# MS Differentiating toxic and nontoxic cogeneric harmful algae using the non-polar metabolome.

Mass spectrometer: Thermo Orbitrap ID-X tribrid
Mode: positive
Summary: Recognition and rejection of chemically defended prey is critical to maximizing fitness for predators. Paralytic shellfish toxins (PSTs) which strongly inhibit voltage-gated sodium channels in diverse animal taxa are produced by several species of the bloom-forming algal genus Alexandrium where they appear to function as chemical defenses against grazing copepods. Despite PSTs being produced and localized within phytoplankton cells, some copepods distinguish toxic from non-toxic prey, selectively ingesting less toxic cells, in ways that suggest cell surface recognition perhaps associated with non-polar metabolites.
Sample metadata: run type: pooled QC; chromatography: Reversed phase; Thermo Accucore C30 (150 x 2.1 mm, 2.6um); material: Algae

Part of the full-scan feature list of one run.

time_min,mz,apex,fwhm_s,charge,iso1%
2.91,612.483,1.5e6,4,1,45
2.91,720.520,1.3e6,4,1,45
2.91,1000.599,1.2e6,3,1,49
2.91,776.568,1.1e6,3,1,67
2.91,975.667,1.0e6,3,-,-
2.91,789.570,8.7e5,4,-,-
2.91,718.504,8.4e5,3,1,47
2.91,826.619,7.4e5,3,1,47
2.91,772.615,6.9e5,3,-,-
2.91,824.523,5.6e5,3,1,62
2.92,780.493,3.4e6,4,1,42
2.92,804.264,1.9e6,3,1,47
2.92,880.651,1.3e6,4,1,52
2.92,830.578,9.0e5,3,1,69
2.92,354.409,8.8e5,4,1,29
2.92,740.546,7.9e5,3,1,69
2.92,640.515,6.8e5,4,-,-
2.93,772.573,2.0e6,3,1,41
2.93,436.342,1.0e6,7,-,-
2.94,875.636,1.5e6,5,1,53
2.94,416.374,5.8e5,10,-,-
2.95,759.661,1.3e6,4,1,34
2.95,684.541,7.3e5,4,-,-
2.95,932.601,5.8e5,3,1,68
2.96,796.615,2.6e6,3,1,39
2.96,958.698,1.2e6,6,1,59
2.96,825.584,7.6e5,3,1,36
2.96,506.442,7.1e5,3,-,-
2.97,846.609,2.9e6,4,1,48
2.97,793.486,2.3e6,3,1,57
2.97,871.620,2.1e6,3,1,48
2.97,391.366,1.3e6,3,1,23
2.97,414.442,1.1e6,4,1,26
2.97,710.578,7.5e5,3,1,38
2.97,413.421,7.0e5,3,1,34
2.97,561.451,6.3e5,6,-,-
2.97,442.473,6.2e5,4,1,31
2.97,684.562,5.7e5,3,1,23
2.98,720.541,1.5e6,4,1,64
2.98,767.486,9.9e5,4,1,58
3.00,790.562,1.8e6,6,1,60
3.00,612.164,1.7e6,9,1,45
3.00,706.719,9.7e5,5,1,54
3.00,1006.698,9.0e5,4,1,61
3.00,1228.705,8.6e5,4,1,51
3.00,524.504,5.9e5,6,-,-
3.00,1607.028,4.3e6,3,1,115
3.00,1611.983,2.3e6,3,1,88
3.00,633.452,1.8e6,3,1,39
3.00,838.527,1.2e6,3,-,-
3.00,732.541,1.2e6,3,1,42
3.00,1163.881,1.1e6,3,1,69
3.01,801.553,4.0e6,3,1,65
3.01,752.567,2.9e6,3,1,45
3.01,771.588,2.3e6,3,1,46
3.01,746.536,2.3e6,4,1,64
3.01,974.648,1.4e6,3,1,60
3.01,882.609,9.9e5,3,1,51
3.01,839.542,9.9e5,3,-,-
3.01,1751.053,9.4e5,3,1,83
3.01,1007.860,7.0e5,3,1,101
3.01,670.525,6.9e5,3,-,-
3.01,896.625,6.9e5,3,1,70
3.01,829.584,6.8e5,3,1,71
3.01,796.573,6.5e5,3,-,-
3.01,331.227,6.3e5,4,1,31
3.01,633.509,5.9e5,3,-,-
3.01,419.316,5.9e5,13,-,-
3.02,752.589,2.8e6,3,1,47
3.02,736.573,2.4e6,4,1,43
3.02,662.499,2.0e6,11,1,54
3.02,774.567,1.0e6,4,1,55
3.02,658.516,8.2e5,6,-,-
3.02,508.556,8.0e5,2,-,-
3.02,1007.571,6.5e5,5,1,49
3.03,828.599,2.0e6,3,-,-
3.03,824.531,9.5e5,4,-,-
3.03,825.534,9.4e5,3,-,-
3.03,714.531,7.2e5,5,1,35
3.04,690.531,1.1e6,3,1,54
3.04,744.520,1.1e6,6,1,54
3.04,621.472,1.0e6,5,1,38
3.04,772.552,6.5e5,5,1,57
3.05,666.552,1.0e6,4,1,66
3.06,726.588,4.6e6,6,1,43
3.06,740.604,3.3e6,6,1,68
3.06,978.615,2.5e6,4,1,60
3.06,606.476,1.6e6,4,1,27
3.06,830.509,1.1e6,3,1,56
3.06,683.529,6.4e5,9,-,-
3.06,1525.095,5.5e5,3,-,-
3.07,661.465,2.9e6,3,1,34
3.07,614.499,9.0e5,3,1,33
3.07,710.557,7.9e5,4,1,46
3.07,646.504,7.7e5,10,-,-
3.07,639.483,7.3e5,3,1,36
3.07,909.679,6.2e5,4,1,87
3.07,983.570,6.1e5,3,-,-
3.07,686.182,5.9e5,3,1,59
3.08,758.557,3.1e6,4,1,47
